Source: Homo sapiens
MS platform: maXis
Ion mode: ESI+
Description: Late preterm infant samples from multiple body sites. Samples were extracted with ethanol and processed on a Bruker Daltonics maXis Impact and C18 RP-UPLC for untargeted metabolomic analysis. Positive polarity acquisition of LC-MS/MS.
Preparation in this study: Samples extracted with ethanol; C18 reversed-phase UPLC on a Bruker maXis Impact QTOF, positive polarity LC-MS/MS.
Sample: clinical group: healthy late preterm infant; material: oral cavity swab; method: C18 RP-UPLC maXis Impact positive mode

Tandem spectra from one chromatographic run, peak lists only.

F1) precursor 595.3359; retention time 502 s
180.9926; 100
99.0095; 29
199.0049; 19
155.0735; 18
162.9819; 18
152.9961; 15
409.1325; 14
89.0252; 12
173.0837; 10
278.9943; 9
98.9870; 8
181.9973; 8
117.0945; 7
237.0534; 7
413.3863; 6
353.0692; 5
134.9873; 5
297.0020; 4
592.9450; 4
593.4318; 4
175.1376; 4
196.9878; 4
229.1486; 3
253.0499; 3
593.3427; 3
180.9635; 3
279.2292; 3
71.0161; 3

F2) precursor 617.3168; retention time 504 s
617.3174; 100
315.1014; 35
269.1393; 22
540.0156; 18
389.1767; 16
259.0388; 13
561.2529; 11
179.0716; 10
543.2429; 9
333.1130; 6
275.0339; 6
477.9971; 6
558.0264; 6
476.0045; 6
331.0990; 6
393.9757; 4
177.0314; 4
167.0706; 4
316.1036; 4
614.4357; 4
515.2471; 4
487.1784; 3
613.9311; 3
544.2476; 3
455.9972; 3
562.2570; 3
390.1804; 3
351.1479; 3
415.9797; 3
413.9825; 3
615.4450; 3
195.0673; 2
516.2522; 2
613.4283; 2
332.0993; 2
159.0210; 2

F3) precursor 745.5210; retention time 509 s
745.5203; 100
310.2871; 4
184.0768; 3
309.2858; 3
311.2870; 2
743.4730; 1
743.5253; 1
133.0872; 1
365.1492; 1
742.5038; 1
89.0596; 1
743.9257; 1

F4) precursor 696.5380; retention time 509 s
309.2840; 100
310.2878; 19
133.0874; 5
89.0610; 3
177.1155; 3
311.2926; 2
696.5337; 2
353.3109; 2
679.5101; 1

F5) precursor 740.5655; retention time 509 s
309.2838; 100
310.2855; 14
133.0894; 11
184.0755; 8
89.0619; 6
740.5579; 5
737.5044; 4
337.1017; 4
177.1182; 4
737.4244; 4

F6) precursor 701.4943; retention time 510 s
701.4946; 100
184.0777; 4
310.2878; 3
309.2816; 3
365.1387; 2
699.5065; 2
337.1111; 1
698.4639; 1

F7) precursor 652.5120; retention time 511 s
309.2836; 100
337.1103; 54
310.2862; 20
338.1127; 11
133.0878; 6
89.0614; 3
311.2905; 3
177.1141; 3
339.1163; 2
649.4385; 2
353.3100; 1
635.4783; 1
652.5133; 1

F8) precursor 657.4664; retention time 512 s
657.4664; 100
655.4705; 4
611.9215; 4
611.4219; 4
261.1136; 3
655.4161; 3
310.2874; 2
87.0452; 2

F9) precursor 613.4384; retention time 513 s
613.4391; 100
611.4167; 80
611.9211; 62
317.1749; 6
611.8447; 5
525.3682; 2
561.3727; 2
611.8044; 2

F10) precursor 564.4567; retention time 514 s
309.2831; 100
310.2868; 19
101.0619; 8
561.8882; 5
325.2056; 3
561.3892; 3
562.3784; 2
311.2831; 2
177.1138; 2
337.1068; 2
95.0879; 2
351.3404; 2
207.1382; 2

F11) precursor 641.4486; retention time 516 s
641.4467; 100
325.2023; 7
117.0920; 4
175.1363; 4
297.2833; 3
337.1114; 3
505.3409; 2
447.3004; 2
389.2598; 2
313.2010; 2
563.3915; 2
639.4359; 1
255.1630; 1
331.2108; 1
621.4310; 1
371.2371; 1
326.2047; 1
429.2865; 1
487.3488; 1
157.1069; 1
639.3801; 1
261.1107; 1
622.4355; 1
189.1169; 1
314.2019; 1
186.1287; 1
638.4655; 1
233.1789; 1
561.3491; 1
133.0908; 1
291.2218; 1
638.4332; 1
298.2832; 1

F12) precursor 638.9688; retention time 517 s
175.1361; 100
117.0934; 99
325.2036; 87
337.1110; 75
389.2589; 46
505.3407; 45
313.2042; 39
447.3047; 37
621.4314; 37
233.1786; 34
186.1252; 32
157.1219; 31
331.2126; 31
99.0814; 29
448.3001; 27
563.3792; 25
637.3636; 24
291.2182; 23
297.2844; 22
429.2896; 21
326.2108; 19
108.0862; 19
622.4302; 19
115.0772; 19
637.4207; 17
118.0973; 16
635.4355; 16
636.4346; 16
137.1073; 15
564.3859; 15
506.3419; 15
390.2611; 15
545.3758; 15
255.1456; 13

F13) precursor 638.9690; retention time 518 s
325.2026; 100
117.0926; 95
175.1347; 84
447.2988; 75
337.1112; 60
505.3435; 55
563.3867; 49
389.2560; 49
621.4335; 42
331.2123; 37
186.1264; 36
115.0769; 34
157.1056; 31
233.1765; 31
313.2014; 23
637.4352; 21
622.4343; 20
429.2868; 19
636.4310; 19
157.1242; 18
291.2192; 17
371.2411; 17
338.1119; 17
326.2109; 16
390.2581; 15
637.3593; 14
215.1475; 13
108.0853; 13
635.4315; 13
365.3442; 13
506.3416; 12
99.0821; 12
166.1326; 12

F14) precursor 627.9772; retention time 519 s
117.0915; 100
447.3014; 63
175.1358; 61
505.3441; 55
389.2572; 51
563.3862; 43
115.0766; 41
621.4292; 36
233.1764; 31
331.2159; 26
313.2035; 25
157.1061; 17
255.1599; 17
99.0830; 16
564.3900; 14
371.2433; 14
448.3038; 13
503.3225; 13
487.3350; 13
157.1259; 13
625.4498; 12
186.1254; 12
325.2042; 11
622.4248; 11
87.0481; 11
108.0889; 10
177.1138; 9
625.0365; 9
118.0945; 9
506.3434; 8
81.0326; 8
625.3654; 8
189.1687; 7
149.0607; 7
291.2211; 7
441.3252; 6

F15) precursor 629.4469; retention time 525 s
115.0771; 100
387.2441; 22
627.4596; 17
231.1631; 15
503.3277; 15
329.1952; 15
445.2827; 15
175.1355; 13
626.4282; 13
97.0663; 12
311.1862; 12
369.2323; 11
99.0829; 11
81.0318; 8
313.2039; 8
255.1602; 7
101.0631; 7
289.2022; 7
173.1187; 7
117.0914; 6
233.1792; 6
427.2686; 6
116.0791; 6
355.0732; 6
446.2877; 6
485.3118; 6
87.0460; 6
223.0663; 6
388.2458; 6
561.3749; 5
563.3853; 5
149.0602; 5
185.1206; 5
157.1234; 5
321.2391; 5
285.0195; 5

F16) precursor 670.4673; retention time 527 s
670.4673; 100
117.0929; 6
175.1341; 4
365.1425; 4
667.5202; 4
389.2557; 2
668.5281; 2
186.1263; 2
325.2060; 2
563.3815; 2
233.1760; 2
447.2934; 2
621.4282; 2
667.4429; 2
505.3392; 2
371.2477; 1
255.1611; 1
331.2175; 1
366.1471; 1
448.2955; 1
430.2988; 1
668.4596; 1
149.0639; 1

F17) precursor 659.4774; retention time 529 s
117.0925; 100
175.1358; 85
447.3002; 45
389.2570; 45
233.1775; 43
505.3448; 43
563.3836; 33
621.4303; 32
657.4979; 30
157.1081; 26
115.0781; 25
99.0821; 24
331.2164; 22
313.2049; 19
448.3024; 16
371.2420; 16
564.3912; 16
87.0462; 15
622.4319; 13
506.3401; 12
390.2612; 12
487.3331; 12
186.1272; 12
234.1827; 11
137.1097; 11
255.1590; 11
561.3725; 9
108.0870; 9
545.3823; 9
81.0330; 9
314.2027; 9
445.2832; 8
337.1082; 7
197.1198; 7

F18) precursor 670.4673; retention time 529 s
670.4686; 100
117.0922; 5
447.2975; 3
175.1343; 3
389.2578; 3
505.3415; 3
186.1283; 3
157.1062; 2
563.3833; 2
621.4263; 2
667.5294; 2
365.1389; 2
233.1782; 2
331.2138; 1
325.2050; 1
99.0825; 1
371.2509; 1
313.2045; 1
668.5184; 1
448.2981; 1
291.2245; 1
429.2906; 1
366.1451; 1
390.2538; 1
564.3868; 1
506.3481; 1
326.2066; 1
603.4210; 1
255.1598; 1
667.4440; 1
314.2013; 1

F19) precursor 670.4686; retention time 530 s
670.4687; 100
117.0926; 5
389.2576; 4
447.2987; 3
505.3399; 3
175.1357; 3
407.2123; 3
621.4266; 2
563.3854; 2
233.1778; 2
157.1047; 1
186.1252; 1
365.1421; 1
313.2045; 1
325.2013; 1
331.2141; 1
255.1577; 1
176.1378; 1
390.2673; 1
115.0780; 1
506.3508; 1
408.2152; 1
81.0330; 1
448.3032; 1
371.2551; 1
291.2208; 1
429.2905; 1
667.5149; 1
617.3117; 1
278.9938; 1
622.4299; 1

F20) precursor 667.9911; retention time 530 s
117.0926; 100
447.2994; 88
175.1345; 76
389.2570; 73
563.3840; 65
233.1796; 57
505.3447; 53
157.1058; 50
621.4281; 46
331.2148; 34
365.1405; 33
99.0811; 32
186.1260; 28
313.2039; 27
371.2446; 25
115.0781; 23
506.3430; 23
622.4284; 21
255.1592; 18
665.5066; 18
291.2233; 17
278.9918; 17
87.0463; 15
448.3049; 15
564.3837; 15
390.2614; 15
81.0327; 14
325.2030; 14
665.4359; 12

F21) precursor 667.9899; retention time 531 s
117.0925; 100
175.1353; 82
389.2569; 62
505.3423; 59
447.2989; 52
233.1785; 50
563.3845; 49
621.4277; 38
186.1273; 37
331.2138; 34
365.1426; 30
157.1042; 27
390.2604; 23
157.1238; 22
278.9940; 21
313.2027; 21
99.0822; 20
448.3045; 20
291.2244; 20
665.5049; 18
325.2022; 18
215.1497; 17
564.3897; 17
622.4336; 17
503.3241; 16
115.0750; 16
108.0882; 15
371.2427; 14
197.1189; 14
506.3468; 13
429.2910; 12
603.4096; 12
407.2068; 11
255.1591; 11

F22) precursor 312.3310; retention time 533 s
312.3310; 100
149.0615; 32
88.0773; 19
105.0353; 14
310.3157; 3
71.0879; 2
150.0659; 1

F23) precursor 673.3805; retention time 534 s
670.4680; 100
670.9709; 71
671.4725; 31
673.3804; 20
669.9631; 16
407.2126; 11
408.2095; 2
670.8575; 2
669.4626; 2
279.1279; 2
617.3140; 2
543.2393; 2
670.3334; 1
337.1086; 1
671.3092; 1
365.1439; 1
487.1781; 1

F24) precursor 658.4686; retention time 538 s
655.4435; 100
655.9434; 54
115.0761; 34
656.4429; 26
312.3021; 12
311.2978; 9
117.0931; 7
656.9487; 7
305.1578; 7
387.2409; 6
173.1185; 5
233.1756; 5
231.1590; 5
445.2774; 5
175.1343; 5
101.0617; 4
311.1825; 4
632.9364; 4
337.1123; 4
447.2968; 4
503.3363; 3
561.3660; 3
157.1241; 3
632.4438; 3
251.1853; 3
330.2084; 3
621.4224; 3
655.8827; 3
369.2296; 3
97.0672; 3
313.3050; 3
619.4033; 3

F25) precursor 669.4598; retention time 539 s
669.4586; 100
365.1404; 12
325.2029; 9
115.0769; 8
666.7639; 6
667.5155; 5
667.4306; 5
169.0139; 5
666.5109; 4
197.0101; 4
187.0242; 4
151.0048; 3
143.1107; 3
215.0207; 3
387.2430; 3
505.3409; 3
445.2751; 3
271.0800; 3
667.6046; 2
337.1093; 2
667.0903; 2
175.1395; 2
283.2661; 2
561.3671; 2
231.1603; 2
117.0941; 2
369.2223; 2

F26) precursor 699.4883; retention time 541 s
699.4880; 100
447.2990; 5
389.2555; 4
175.1349; 4
505.3413; 4
117.0923; 4
563.3861; 3
621.4262; 3
186.1267; 2
157.1051; 2
233.1761; 2
313.2047; 2
679.4736; 2
331.2111; 2
371.2450; 1
390.2579; 1
506.3469; 1
448.2992; 1
564.3901; 1
291.2182; 1
680.4691; 1
99.0796; 1
115.0760; 1
545.3737; 1
696.4785; 1
255.1640; 1
273.1944; 1
622.4318; 1
81.0330; 1

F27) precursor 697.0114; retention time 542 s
117.0925; 100
175.1344; 88
389.2567; 75
447.2972; 57
505.3421; 53
563.3841; 44
233.1779; 39
621.4268; 37
186.1257; 35
157.1053; 35
313.2005; 29
679.4677; 28
157.1211; 27
695.4838; 22
331.2126; 22
115.0761; 19
99.0811; 18
448.3015; 15
108.0877; 14
371.2453; 14
694.4716; 14
693.4647; 13
506.3503; 13
564.3909; 12
87.0475; 12
622.4355; 12
255.1582; 11
215.1454; 10
234.1802; 10
503.3174; 10
291.2200; 10
81.0331; 10
390.2560; 9
680.4777; 9
337.1026; 9

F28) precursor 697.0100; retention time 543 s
117.0922; 100
175.1348; 76
447.2978; 75
389.2555; 67
505.3435; 64
233.1763; 55
563.3850; 50
621.4297; 46
693.4658; 46
157.1050; 44
679.4691; 43
186.1253; 38
313.2016; 33
157.1234; 31
695.4810; 27
331.2129; 26
694.4684; 25
448.3026; 24
115.0759; 21
81.0337; 21
506.3432; 19
99.0820; 19
215.1479; 17
622.4260; 17
564.3868; 16
371.2425; 16
680.4731; 16
255.1586; 14
561.3638; 12
390.2579; 12
176.1375; 12
487.3290; 12
291.2188; 11
445.2808; 11
503.3259; 10
429.2894; 10

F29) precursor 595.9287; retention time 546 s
89.0620; 100
144.0786; 85
177.1145; 73
188.1056; 64
593.4102; 64
133.0856; 58
221.1393; 51
594.3965; 46

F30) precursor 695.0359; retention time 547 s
115.0765; 100
447.2991; 66
505.3444; 61
117.0920; 58
563.3843; 46
175.1362; 41
157.1231; 36
621.4266; 35
387.2386; 33
679.4611; 33
233.1785; 32
561.3699; 27
691.4526; 26
389.2570; 26
173.1194; 23
157.1075; 23
186.1273; 21
313.2052; 19
445.2814; 19
331.2138; 18
311.1859; 17
692.9758; 17
692.4599; 17
329.2012; 17
185.1189; 16
693.4611; 16
97.0658; 15
133.0867; 15
691.9540; 14
371.2439; 14
503.3235; 14
506.3413; 13
81.0329; 13
448.2909; 13
619.4109; 12
369.2295; 12

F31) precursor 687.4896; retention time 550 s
684.4633; 100
684.9627; 66
115.0765; 44
685.4660; 33
387.2406; 17
445.2859; 14
685.9683; 11
117.0912; 9
329.1974; 8
175.1357; 8
311.1848; 8
503.3253; 8
447.2981; 7
561.3678; 7
173.1195; 6
389.2574; 6
185.1146; 5
619.4089; 5
157.1218; 5
87.0456; 4
156.0959; 4
369.2298; 4
231.1606; 4
679.4647; 4
233.1763; 4
505.3373; 4
446.2876; 4
504.3353; 4
157.1085; 3
116.0816; 3
661.9595; 3
685.3415; 3
661.4647; 3
289.2035; 3
545.3740; 3
662.4587; 3

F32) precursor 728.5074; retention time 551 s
728.5094; 100
725.4785; 10
724.9815; 10
117.0919; 5
175.1350; 5
505.3395; 4
389.2557; 4
447.3020; 3
621.4271; 3
563.3814; 3
186.1262; 3
233.1774; 2
313.1977; 2
725.9781; 2
157.1046; 2
679.4699; 2
331.2140; 2
448.3068; 2
371.2472; 2
506.3412; 2
622.4301; 1
680.4736; 1
390.2610; 1
564.3787; 1
184.0768; 1
726.4875; 1
215.1485; 1
255.1638; 1
291.2245; 1
87.0473; 1
447.2611; 1
133.0868; 1

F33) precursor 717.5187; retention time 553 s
117.0926; 100
175.1355; 90
447.2994; 70
505.3427; 66
389.2542; 63
233.1763; 47
563.3789; 39
621.4277; 32
331.2137; 31
157.1233; 28
108.0868; 26
157.1055; 26
99.0816; 26
115.0763; 25
679.4728; 24
186.1262; 24
313.2004; 22
564.3903; 19
371.2445; 17
448.3047; 17
680.4675; 16
506.3407; 15
291.2183; 14
622.4301; 13
715.5388; 12
390.2598; 12
429.2830; 11
215.1494; 11
387.2428; 10
234.1837; 9
561.3696; 9
177.1177; 9
81.0322; 8
503.3285; 8
255.1614; 7
545.3840; 7

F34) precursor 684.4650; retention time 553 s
684.4642; 100
680.9548; 9
681.4558; 8
87.0452; 4
661.4653; 4
366.1447; 4
661.9615; 3
505.3363; 3
117.0933; 3
681.9583; 3
621.4275; 2
295.0110; 2
203.1281; 2
389.2545; 2
249.0062; 2
679.4693; 2
175.1325; 2
563.3831; 2
99.0812; 2
200.1218; 2
365.1406; 2
662.4688; 2
447.2912; 1
533.3372; 1
338.1104; 1
417.2490; 1
313.0199; 1
681.5218; 1
399.2423; 1
682.4650; 1
339.1150; 1
261.1734; 1
157.1246; 1
223.0267; 1
367.1436; 1
313.2011; 1

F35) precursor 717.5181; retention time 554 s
117.0923; 100
175.1346; 76
447.2983; 76
389.2546; 60
505.3397; 60
563.3845; 42
621.4263; 42
233.1771; 37
679.4704; 34
331.2132; 30
186.1254; 29
115.0763; 28
157.1229; 28
157.1057; 26
99.0818; 23
448.3023; 22
313.2016; 21
506.3429; 19
622.4304; 18
371.2440; 18
564.3874; 16
390.2599; 15
87.0453; 14
108.0882; 14
561.3715; 12
680.4770; 11
429.2873; 11
503.3236; 11
255.1586; 11
215.1491; 10
291.2200; 9
619.4130; 8
81.0320; 8
445.2822; 8
137.1075; 8
176.1380; 8

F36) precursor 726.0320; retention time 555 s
117.0921; 100
447.2978; 97
175.1346; 84
389.2557; 81
505.3396; 78
563.3839; 64
723.4028; 62
724.4804; 60
621.4269; 60
233.1775; 57
186.1258; 56
679.4677; 45
157.1240; 43
157.1050; 41
331.2145; 32
313.2024; 30
506.3444; 29
724.4033; 26
448.2995; 23
215.1470; 22
371.2446; 21
115.0771; 21
564.3890; 20
680.4721; 19
622.4313; 18
99.0810; 16
291.2210; 14
390.2576; 13
487.3339; 13
429.2887; 12
244.1695; 12
137.1088; 12
255.1592; 11
81.0327; 11
619.4081; 10

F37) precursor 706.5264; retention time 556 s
365.1401; 100
117.0915; 67
175.1349; 50
108.0878; 47
115.0770; 36
157.1240; 35
87.0454; 34
233.1766; 23
99.0820; 23
337.1081; 22
366.1428; 21
651.3467; 19
137.1079; 17
702.9735; 17
703.4642; 13
166.1297; 13
184.0756; 11
703.5355; 10
101.0976; 9
577.2625; 8
97.0657; 8
367.2730; 8
703.9666; 8
291.2194; 7
652.3470; 6
338.1125; 6
159.1379; 6
309.2277; 6
704.5358; 5
295.0135; 5
215.1666; 5
59.0512; 5
118.0976; 5
296.0197; 4
234.1797; 4
367.1460; 4

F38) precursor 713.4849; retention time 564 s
713.4840; 100
87.0452; 4
690.4818; 3
447.3000; 3
679.4681; 2
417.2487; 2
621.4266; 2
117.0919; 2
690.9816; 2
563.3843; 2
505.3382; 2
389.2569; 2
175.1340; 2
203.1285; 2
359.2091; 2
341.1989; 1
475.2945; 1
157.1253; 1
99.0801; 1
533.3287; 1
691.4841; 1
233.1753; 1
200.1235; 1
680.4713; 1
710.4286; 1
709.9615; 1
81.0311; 1
261.1711; 1
319.2116; 1
711.5360; 1
115.0741; 1
591.3861; 1
258.1672; 1
313.2018; 1
448.2948; 1

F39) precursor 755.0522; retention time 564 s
447.2967; 100
117.0922; 91
505.3402; 79
175.1342; 78
563.3821; 73
389.2553; 73
186.1259; 59
233.1762; 55
621.4276; 55
679.4685; 46
157.1045; 40
157.1217; 29
737.5105; 29
184.0747; 29
331.2131; 28
313.1994; 26
564.3845; 24
622.4252; 23
215.1468; 23
506.3429; 22
244.1685; 21
99.0814; 21
115.0752; 20
680.4705; 19
448.2978; 18
753.4947; 18
738.5180; 16
503.3236; 15
108.0868; 15
291.2196; 15
390.2581; 14
371.2423; 13
176.1384; 13
487.3348; 12
81.0331; 12
677.4550; 11

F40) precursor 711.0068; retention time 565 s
709.4223; 100
365.1408; 98
87.0461; 59
366.1432; 54
200.1243; 23
679.4610; 22
621.4283; 22
175.1340; 22
417.2503; 21
447.2990; 21
117.0923; 20
533.3345; 20
203.1285; 19
690.4745; 16
229.1464; 16
389.2587; 14
690.9830; 14
505.3401; 14
99.0815; 12
359.2053; 12
563.3836; 12
691.4921; 12
157.1246; 12
337.1090; 11
475.2932; 10
707.5082; 10
115.0776; 10
591.3693; 10
653.3509; 9
708.5143; 9
233.1786; 9
341.2003; 8
186.1252; 8
133.0876; 8
319.2134; 8
367.1411; 7
